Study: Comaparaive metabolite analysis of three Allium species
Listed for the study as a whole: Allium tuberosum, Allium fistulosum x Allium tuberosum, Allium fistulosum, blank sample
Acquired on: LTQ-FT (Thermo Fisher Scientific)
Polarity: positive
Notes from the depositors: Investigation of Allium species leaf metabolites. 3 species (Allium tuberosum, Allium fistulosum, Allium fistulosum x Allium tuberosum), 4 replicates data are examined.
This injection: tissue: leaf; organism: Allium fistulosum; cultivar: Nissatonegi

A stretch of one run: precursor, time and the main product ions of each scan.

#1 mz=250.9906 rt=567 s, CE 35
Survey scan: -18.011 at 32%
peak_mz = [166.0440,173.1385,174.1394,180.1114,205.0215,207.1200,208.9095,209.8958,222.9534,228.0271,233.0657,234.9099,235.9659,239.1853,243.0830];
relInt = [6,7,14,5,25,10,6,10,23,4,74,100,5,3,17];

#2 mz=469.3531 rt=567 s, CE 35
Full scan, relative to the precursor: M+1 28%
peak_mz = [194.9398,275.2766,307.9895,334.8916,336.0207,339.7490,369.2272,370.8535,376.7313,379.0618,402.2185,422.9599,423.9352,427.7691,428.4709,432.6651,438.7804,440.9260,450.8088,453.1194,453.8877,454.8065];
relInt = [22,21,21,72,26,25,18,27,28,28,23,64,57,37,21,36,20,31,100,91,44,49];

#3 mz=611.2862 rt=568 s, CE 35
peak_mz = [195.0560,196.0871,236.0724,237.1982,365.2382,366.2377,367.1841,368.1945,369.1819,397.2250,398.2600,399.3264,435.2872,436.1991,437.1254,448.1666,449.2092,450.3022,578.2757,579.4032,592.2169,593.2450];
relInt = [14,6,5,4,6,12,3,6,9,43,99,16,3,7,13,42,100,19,31,7,3,4];

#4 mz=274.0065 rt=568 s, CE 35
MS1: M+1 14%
peak_mz = [121.0731,135.1449,163.0688,172.0070,177.2153,189.0011,190.1673,191.2227,201.1024,202.1053,210.1530,215.1748,217.0686,227.9883,232.8841,233.9692,244.1160,245.9124,247.2927,256.2137,258.8965,264.1963];
relInt = [15,25,41,26,30,26,17,19,21,20,21,21,76,32,80,23,23,100,49,52,17,19];

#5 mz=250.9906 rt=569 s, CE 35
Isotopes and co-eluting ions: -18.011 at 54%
peak_mz = [115.0291,117.1192,166.1317,174.1015,180.1607,190.8478,205.0549,207.0433,208.8938,209.9653,222.9598,224.1791,228.1829,233.0309,234.9815,235.9262,242.0102,242.9839];
relInt = [5,4,5,7,7,3,19,14,4,13,19,3,3,91,100,6,4,8];

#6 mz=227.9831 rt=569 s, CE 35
peak_mz = [81.0248,112.0328,128.1379,155.9758,166.0125,169.0267,175.1449,181.9671,183.9964,186.9618,191.0871,193.2094,196.2047,200.0097,205.0923,207.0819,208.1182,209.2377,210.0447,211.0189,212.0880,218.9152];
relInt = [4,16,4,15,44,5,5,81,27,100,8,3,7,13,83,4,4,13,35,5,5,3];

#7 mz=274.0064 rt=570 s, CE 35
peak_mz = [123.0922,145.1560,161.1410,163.1490,171.2008,177.1252,188.9983,190.2158,191.0511,210.1023,216.9291,228.7875,229.9741,231.2402,232.0859,233.0363,246.2346,255.2026,256.0490,258.0120,264.9067,272.2297];
relInt = [18,12,13,15,11,18,55,11,12,32,23,27,18,12,13,38,36,100,89,15,12,17];

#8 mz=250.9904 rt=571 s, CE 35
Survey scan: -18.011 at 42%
peak_mz = [136.1180,166.1284,174.1963,180.1357,204.9693,207.0283,209.0904,209.9803,223.0126,224.1018,225.0230,226.9839,232.9136,234.9792,236.0190,242.1394,243.0608];
relInt = [9,4,13,7,16,12,9,8,16,5,3,5,89,100,3,3,5];

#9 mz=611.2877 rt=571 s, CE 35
peak_mz = [195.1222,196.1383,236.1839,237.1464,365.3180,366.2505,367.2785,368.2292,369.2202,397.2642,398.2787,399.3245,435.2616,436.2525,437.2908,448.2335,449.2455,450.2637,578.2856,579.2625,593.3311];
relInt = [12,6,5,4,7,12,4,7,10,39,91,17,3,8,11,40,100,21,30,6,3];

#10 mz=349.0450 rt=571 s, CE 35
peak_mz = [171.9593,203.1362,214.9120,231.9950,233.0793,242.7499,249.8689,259.1853,288.7199,290.0668,291.0565,302.2464,303.1243,303.9386,304.9899,307.1451,307.9018,321.0435,325.9056,330.9552,333.0219,333.9197];
relInt = [13,6,8,44,9,7,11,8,7,6,9,42,100,31,16,6,15,5,15,52,10,16];

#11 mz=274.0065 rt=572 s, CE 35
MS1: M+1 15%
peak_mz = [116.9766,139.0200,143.0751,148.1550,187.0372,202.1033,204.1681,210.0449,225.0730,228.0235,230.0344,233.0893,242.1989,243.9199,245.0658,246.1587,249.9558,250.9415,253.0613,255.2469,256.0828,259.2733];
relInt = [16,12,17,12,16,18,15,32,13,33,37,75,14,24,17,69,23,39,20,23,100,14];

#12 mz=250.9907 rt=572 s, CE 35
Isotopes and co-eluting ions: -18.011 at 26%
peak_mz = [136.0856,174.1002,176.1534,180.0982,204.9703,207.1868,209.1678,210.1130,222.8926,224.9383,232.9921,234.9846,236.0092,243.2170];
relInt = [10,11,4,8,18,5,9,5,18,5,73,100,5,8];

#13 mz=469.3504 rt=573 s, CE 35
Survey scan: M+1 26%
peak_mz = [333.9800,352.8976,354.3650,360.9522,362.1978,370.9567,379.0224,382.9854,395.9974,397.0199,397.9861,421.9720,423.0537,424.0320,424.8827,428.0384,440.9848,441.9818,445.4251,451.1010,453.1821,454.0641];
relInt = [17,42,10,13,10,10,18,19,28,13,10,13,83,100,25,74,16,21,27,80,37,41];

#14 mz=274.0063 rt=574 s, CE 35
peak_mz = [145.0683,189.0464,196.0703,201.1880,202.0075,203.0167,206.9207,210.1835,215.2084,217.2445,218.1787,227.2391,227.9560,230.1480,230.9669,231.9094,232.8943,237.8110,246.1664,255.2271,256.0771,258.9752];
relInt = [13,68,13,26,41,25,23,29,26,41,15,14,34,43,14,12,100,42,70,90,63,25];

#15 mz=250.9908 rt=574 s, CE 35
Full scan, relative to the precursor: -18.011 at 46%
peak_mz = [136.0681,166.1145,173.0456,174.2189,204.9563,207.0859,208.9706,209.9763,223.0942,233.0958,234.9555,236.0061,242.0382,243.1541,250.9875];
relInt = [11,5,4,11,21,8,10,10,13,75,100,7,4,12,7];

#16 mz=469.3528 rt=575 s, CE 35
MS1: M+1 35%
peak_mz = [325.0639,332.9752,335.1180,337.1442,379.1538,381.1122,391.1819,395.3808,408.1363,410.8514,411.6727,421.8135,423.2083,424.1911,425.1801,425.7900,441.8591,446.3321,450.3867,451.0395,452.7974,454.3117];
relInt = [29,9,54,8,19,18,10,14,11,20,8,9,100,24,21,11,10,16,71,31,56,54];

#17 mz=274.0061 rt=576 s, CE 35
peak_mz = [121.0163,163.0847,175.1243,177.1586,189.0869,191.1527,201.1827,203.2565,204.2392,210.0097,217.0835,218.2289,228.0450,230.0402,231.0410,232.1226,233.0836,246.2156,247.0699,252.9655,256.1362,258.8484];
relInt = [23,40,24,20,19,19,24,19,21,23,47,23,22,38,29,47,43,25,28,18,100,19];

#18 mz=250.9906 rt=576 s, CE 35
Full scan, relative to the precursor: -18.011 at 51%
peak_mz = [166.0283,172.7966,174.1726,180.1017,204.9745,207.0169,209.0275,210.0137,223.0237,224.0335,226.9515,232.9213,234.9323,235.9900,243.1133];
relInt = [5,4,9,8,15,10,8,5,13,4,5,80,100,5,9];

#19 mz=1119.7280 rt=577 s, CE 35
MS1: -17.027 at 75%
peak_mz = [988.0332,992.7738];
relInt = [100,66];

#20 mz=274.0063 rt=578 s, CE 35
peak_mz = [95.0805,140.1460,145.0742,148.8606,157.1831,161.1496,184.0773,204.0252,210.0361,211.1492,217.2526,228.0313,229.1514,230.0630,231.0834,232.7573,245.9974,246.7239,255.1921,256.0327,256.9896,266.0061];
relInt = [8,8,7,12,7,13,14,8,26,37,54,28,39,73,27,60,49,10,68,100,12,8];

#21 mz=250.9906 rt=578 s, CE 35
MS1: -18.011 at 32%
peak_mz = [114.9531,136.0358,166.1412,174.1254,180.1451,205.0199,207.1147,208.8982,209.9475,222.9598,233.0420,234.9009,235.8691,241.2686,243.1400];
relInt = [4,10,3,10,6,19,7,7,7,14,64,100,3,4,10];

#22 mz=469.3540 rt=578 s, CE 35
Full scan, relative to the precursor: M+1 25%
peak_mz = [318.8614,335.0761,364.9820,370.9037,377.2072,382.9662,389.1977,397.1421,422.4555,423.1984,424.0171,426.7289,428.1412,442.0892,447.8640,448.9745,449.9376,450.9768,452.0514,453.0996,454.2691,455.1403];
relInt = [22,51,15,27,42,19,19,25,76,59,55,38,40,54,16,18,17,100,29,73,85,38];

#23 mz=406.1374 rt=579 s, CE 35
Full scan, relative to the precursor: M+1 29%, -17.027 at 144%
peak_mz = [262.0460,272.1033,283.9283,295.9425,307.9815,313.9637,316.9209,319.0590,324.3953,334.0088,340.6987,346.0701,350.9908,360.0976,365.1339,378.2101,379.7039,382.8804,384.3244,387.3853,388.0828,391.1337];
relInt = [17,46,21,15,13,26,26,12,26,15,26,13,15,33,100,60,27,37,17,14,27,21];

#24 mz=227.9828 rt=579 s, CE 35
peak_mz = [88.1110,102.1207,112.0202,130.0192,135.1313,138.0444,149.1615,156.0437,166.1093,171.9511,181.9426,183.1470,184.0820,187.0210,195.0482,200.0636,205.1351,206.9664,209.0804,210.0928,218.9940];
relInt = [5,5,9,3,8,10,6,17,29,3,77,4,19,100,3,9,66,6,13,27,14];

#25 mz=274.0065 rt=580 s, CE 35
peak_mz = [176.9619,187.0397,188.8811,204.2336,207.1517,210.0215,211.8880,214.2430,227.2267,227.9649,229.9174,231.0828,232.0714,232.9772,245.9712,246.9692,251.0538,254.0089,255.0720,256.0446,257.0366,264.8209];
relInt = [14,13,36,19,14,12,13,15,11,27,34,22,27,47,46,15,13,13,28,100,12,24];

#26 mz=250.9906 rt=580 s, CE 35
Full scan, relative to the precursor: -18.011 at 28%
peak_mz = [136.1391,166.1904,180.1052,205.0569,207.1228,209.0498,209.9717,211.0762,222.9397,232.9563,234.8957,235.9641,240.9190,243.0756];
relInt = [9,5,5,16,8,6,6,3,14,72,100,4,4,9];

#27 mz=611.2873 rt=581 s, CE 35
peak_mz = [195.0873,196.1966,236.1715,365.2130,366.2819,367.2723,368.2228,369.2315,397.2613,398.2444,399.2191,436.2232,437.2095,448.2268,449.1964,450.2737,577.6606,578.2933,579.3619,592.3725,593.3520];
relInt = [14,6,5,5,13,4,9,10,40,90,17,6,15,41,100,22,3,33,10,4,4];

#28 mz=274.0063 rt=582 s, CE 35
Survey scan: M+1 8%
peak_mz = [109.1225,149.1120,174.0946,175.2166,199.0316,202.8555,209.9089,215.8360,217.1840,229.9117,230.9946,231.9659,232.8734,245.0489,246.1505,247.2577,253.7392,255.2607,256.2728,259.1674,260.8832,265.3279];
relInt = [16,30,17,16,18,13,17,17,78,18,27,29,55,14,64,14,17,80,100,16,19,39];

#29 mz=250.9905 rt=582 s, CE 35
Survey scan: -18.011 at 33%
peak_mz = [166.0611,173.1283,174.1488,176.0936,180.1451,205.0062,206.9717,209.1786,210.0388,223.0253,233.0420,234.9305,235.9869,242.2546,243.1630];
relInt = [5,4,11,5,6,15,8,9,9,17,80,100,6,5,18];

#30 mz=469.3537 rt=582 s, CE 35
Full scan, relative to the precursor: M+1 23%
peak_mz = [276.9643,306.9224,321.2594,323.9528,335.1801,370.9999,379.0154,382.1733,395.0654,410.8717,421.8356,422.9666,424.1356,428.0089,428.7370,441.1685,443.2159,446.0367,450.8949,453.2386,454.0192,454.9399];
relInt = [10,16,11,19,24,13,11,11,16,15,12,100,22,27,9,9,13,16,39,42,39,23];

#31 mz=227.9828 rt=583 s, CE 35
peak_mz = [112.0206,155.9595,166.0795,181.9607,183.1887,184.0384,186.9301,199.9739,205.0750,210.0909,212.1299];
relInt = [7,10,19,55,5,13,100,7,27,14,3];

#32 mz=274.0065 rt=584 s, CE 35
peak_mz = [163.1857,175.0604,176.1734,178.0251,184.0100,185.9122,201.2011,202.1256,203.1169,204.2535,210.0968,227.9680,229.0190,229.8629,233.1984,245.9461,246.9115,250.9573,255.1760,256.0817,258.8706,265.9958];
relInt = [13,30,17,40,18,27,22,26,20,28,34,29,17,29,76,100,16,36,96,89,39,17];

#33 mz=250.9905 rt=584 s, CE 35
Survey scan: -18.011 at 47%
peak_mz = [136.0943,166.1749,174.1319,180.1272,195.0807,205.0165,207.0058,208.9644,210.1008,222.8492,232.9443,234.9114,236.0213,243.0820];
relInt = [8,8,10,10,4,18,6,10,5,15,81,100,5,5];

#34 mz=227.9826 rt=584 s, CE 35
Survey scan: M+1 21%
peak_mz = [112.0914,148.1774,154.1499,155.9849,164.9360,166.0299,172.1247,175.1777,181.9401,184.0450,186.9424,196.2368,200.1195,205.1016,209.1574,210.1363,211.1627];
relInt = [8,3,4,16,4,29,4,3,67,21,100,5,12,36,6,15,9];

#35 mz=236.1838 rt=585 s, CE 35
peak_mz = [151.1405,166.1149,221.1031];
relInt = [10,100,4];

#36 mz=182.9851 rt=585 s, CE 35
peak_mz = [141.9820];
relInt = [100];

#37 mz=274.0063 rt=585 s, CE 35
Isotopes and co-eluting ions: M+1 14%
peak_mz = [135.1117,187.1913,187.9716,188.9843,199.1311,203.1074,207.0664,216.1252,217.2284,227.8629,230.1902,232.0327,233.0146,234.0106,244.0427,245.9333,251.1389,255.2753,256.3195,257.8347,258.8644,265.1323];
relInt = [15,20,19,13,15,22,12,8,35,28,24,21,88,17,20,24,34,62,100,25,16,11];

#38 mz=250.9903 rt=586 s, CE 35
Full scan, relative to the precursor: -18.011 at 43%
peak_mz = [115.1257,116.1307,136.0906,166.1708,173.0197,174.1309,180.0644,204.9921,207.0803,208.9995,210.0237,222.2620,222.9689,230.1986,233.0581,234.9683,241.1150,242.1401,243.2979];
relInt = [5,3,6,8,4,14,9,17,7,7,11,4,14,3,82,100,4,3,12];

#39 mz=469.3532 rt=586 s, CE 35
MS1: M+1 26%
peak_mz = [321.0643,334.8945,353.2360,361.1032,364.7225,369.1039,370.8412,377.0728,380.8545,382.0068,388.9735,405.9053,422.8582,424.0667,424.9615,427.8695,445.7179,450.8819,453.1365,454.0903,454.9604,456.0248];
relInt = [12,40,14,11,20,14,13,11,29,20,11,12,100,54,16,31,30,40,40,12,11,11];

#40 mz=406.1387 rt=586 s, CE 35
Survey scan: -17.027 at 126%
peak_mz = [157.8919,228.1247,254.1048,257.0265,283.8707,289.1531,304.0698,311.9531,316.7843,326.9722,337.0343,341.9996,359.1839,360.1402,360.9521,361.7481,364.8886,371.4300,376.1230,380.8441,387.8745,390.9713];
relInt = [18,18,18,17,28,27,17,24,26,35,30,16,23,82,42,46,100,14,25,21,57,19];

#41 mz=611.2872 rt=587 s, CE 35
peak_mz = [195.0808,196.2097,236.1571,237.2276,365.1934,366.2414,367.2615,368.2254,369.3132,397.2532,398.2527,399.2743,435.1707,436.1542,437.1610,448.2397,449.2390,450.3406,578.2620,579.2603,593.2244];
relInt = [12,7,8,3,5,15,3,5,10,43,95,17,3,6,14,44,100,22,34,9,3];

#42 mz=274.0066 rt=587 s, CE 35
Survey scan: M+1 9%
peak_mz = [133.0052,149.0729,164.2030,175.0678,186.1899,187.1483,189.0621,191.1497,201.2129,202.0579,203.2040,228.0568,232.2599,232.8963,246.1688,247.9691,251.2847,253.0396,255.2460,255.9886,258.7585,272.0836];
relInt = [22,19,14,11,11,28,52,25,27,13,42,62,24,78,46,12,29,14,81,100,36,21];

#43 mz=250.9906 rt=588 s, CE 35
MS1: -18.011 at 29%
peak_mz = [136.1455,166.2123,173.1765,174.0809,180.1462,205.0588,207.0327,208.9975,210.0713,222.8838,224.0286,232.8809,234.8599,236.0185,243.0864];
relInt = [8,5,9,11,5,12,9,6,6,12,3,82,100,5,8];

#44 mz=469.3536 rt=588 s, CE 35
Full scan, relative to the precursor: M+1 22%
peak_mz = [297.2456,323.2036,333.0894,335.0177,339.7999,353.4308,355.9973,360.7661,376.9904,413.2497,422.8593,423.8756,427.9688,433.6834,439.1336,440.9231,441.8661,445.4286,450.8755,451.8508,452.8949,454.0129];
relInt = [16,13,13,27,9,14,19,19,28,17,100,22,47,17,10,11,26,25,38,10,50,44];

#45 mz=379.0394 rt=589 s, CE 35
peak_mz = [309.9785,310.9714];
relInt = [33,100];

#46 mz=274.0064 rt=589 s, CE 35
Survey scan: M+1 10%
peak_mz = [109.1331,175.1056,185.9637,187.0796,189.1683,200.0559,203.2212,204.1115,211.9933,228.0436,229.9458,230.8781,232.9246,244.1435,245.9941,250.8304,252.9130,255.2438,256.0660,259.0980,259.9879,264.8953];
relInt = [23,18,44,32,71,12,23,22,13,27,67,28,87,11,98,21,14,88,100,38,12,33];

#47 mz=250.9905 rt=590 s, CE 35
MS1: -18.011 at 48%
peak_mz = [136.1536,173.1085,174.1461,180.1668,205.0873,206.9991,208.8984,209.9823,223.0251,226.8906,232.9583,235.0294,236.0502];
relInt = [9,5,14,7,14,7,9,7,13,4,61,100,4];

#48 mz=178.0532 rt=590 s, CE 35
peak_mz = [114.1200,132.0031,160.0416];
relInt = [21,6,100];

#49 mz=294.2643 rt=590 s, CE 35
peak_mz = [249.0419,250.0599,252.9523,275.9047];
relInt = [100,3,3,4];

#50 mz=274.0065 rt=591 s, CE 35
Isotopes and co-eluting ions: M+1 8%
peak_mz = [146.0995,163.1748,183.9819,185.9218,186.9472,187.8801,188.9494,194.1819,202.8689,227.8496,229.9933,231.0305,232.1669,233.0362,241.2075,245.9861,246.8643,250.8118,256.2394,259.2779,265.0492,270.7074];
relInt = [10,13,13,10,58,33,43,9,14,44,44,10,17,100,9,82,12,14,48,16,32,12];

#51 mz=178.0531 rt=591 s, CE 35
peak_mz = [88.0937,114.0334,160.0613];
relInt = [100,6,34];

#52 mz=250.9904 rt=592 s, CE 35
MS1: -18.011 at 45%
peak_mz = [117.0764,136.1533,172.9874,174.1379,180.1811,194.2101,205.0076,207.1527,209.0180,209.9967,222.9527,233.0524,234.9131,235.8420,243.0411,243.7354];
relInt = [4,12,5,13,10,4,12,7,9,7,16,70,100,4,7,4];

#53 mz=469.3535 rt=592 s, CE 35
peak_mz = [292.8869,332.8006,335.2117,335.9855,360.8080,377.0414,378.7949,379.9774,381.6970,394.0326,412.1796,423.1368,424.1403,425.2302,427.6605,428.3611,440.3571,441.9667,446.0770,450.6953,453.0754,453.8249];
relInt = [15,19,48,14,85,28,74,18,35,14,16,67,65,21,42,29,19,65,13,100,27,18];

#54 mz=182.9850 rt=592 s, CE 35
peak_mz = [141.9958];
relInt = [100];

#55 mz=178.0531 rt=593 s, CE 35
peak_mz = [88.1113,114.0587,160.0521];
relInt = [100,6,33];

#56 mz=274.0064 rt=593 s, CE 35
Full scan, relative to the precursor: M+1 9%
peak_mz = [145.0956,146.1212,149.1623,163.1508,175.0540,177.1171,185.9927,186.9332,187.9635,189.0357,203.1620,210.0997,214.9703,216.8462,230.0306,231.9397,232.9511,246.1499,250.9117,253.1747,255.1483,256.0793];
relInt = [15,8,21,13,8,13,26,63,20,59,33,14,10,12,44,23,100,10,37,16,30,45];

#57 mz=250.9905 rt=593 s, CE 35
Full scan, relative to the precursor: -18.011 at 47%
peak_mz = [166.0238,173.2083,174.1670,205.0126,207.0088,209.1486,210.0463,223.0943,227.8001,232.0813,232.9595,234.9311,235.7785,241.2056,243.0757,243.7233];
relInt = [4,6,13,16,9,6,8,9,4,4,59,100,4,4,9,5];

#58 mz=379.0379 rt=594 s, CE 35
peak_mz = [289.1182,310.0109,310.9937];
relInt = [3,33,100];

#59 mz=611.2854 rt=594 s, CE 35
peak_mz = [195.0427,196.1014,236.0892,237.2876,365.2312,366.2373,367.3757,368.3267,369.3376,397.2866,398.2793,399.2554,435.3389,436.2862,437.1948,448.2480,449.2696,450.2778,578.3297,579.3596,593.3100];
relInt = [12,6,6,5,6,11,4,6,8,44,96,15,4,6,13,43,100,17,30,7,4];

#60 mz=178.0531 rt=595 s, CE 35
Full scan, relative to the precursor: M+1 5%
peak_mz = [88.0452,114.0878,160.0377];
relInt = [100,6,34];

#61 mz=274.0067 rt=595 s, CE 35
peak_mz = [145.0071,145.8725,163.1021,171.0905,177.2117,184.1945,185.9321,186.9608,187.9873,189.0266,201.2043,209.9233,217.1469,228.9720,230.0023,231.1332,232.0773,232.9531,245.9676,250.8625,255.2732,256.1149];
relInt = [7,10,19,9,7,9,31,77,33,66,8,8,19,12,20,8,26,100,37,23,26,35];

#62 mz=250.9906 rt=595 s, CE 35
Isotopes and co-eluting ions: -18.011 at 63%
peak_mz = [136.1099,173.0513,174.1234,180.2167,204.8932,207.1108,208.9719,209.9930,223.0199,232.0751,232.9678,234.9140,235.8743,242.2606,243.1933];
relInt = [7,4,9,7,12,6,12,7,8,4,67,100,5,3,9];

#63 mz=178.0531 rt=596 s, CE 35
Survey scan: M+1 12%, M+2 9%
peak_mz = [88.0484,114.1346,159.9808];
relInt = [100,7,32];
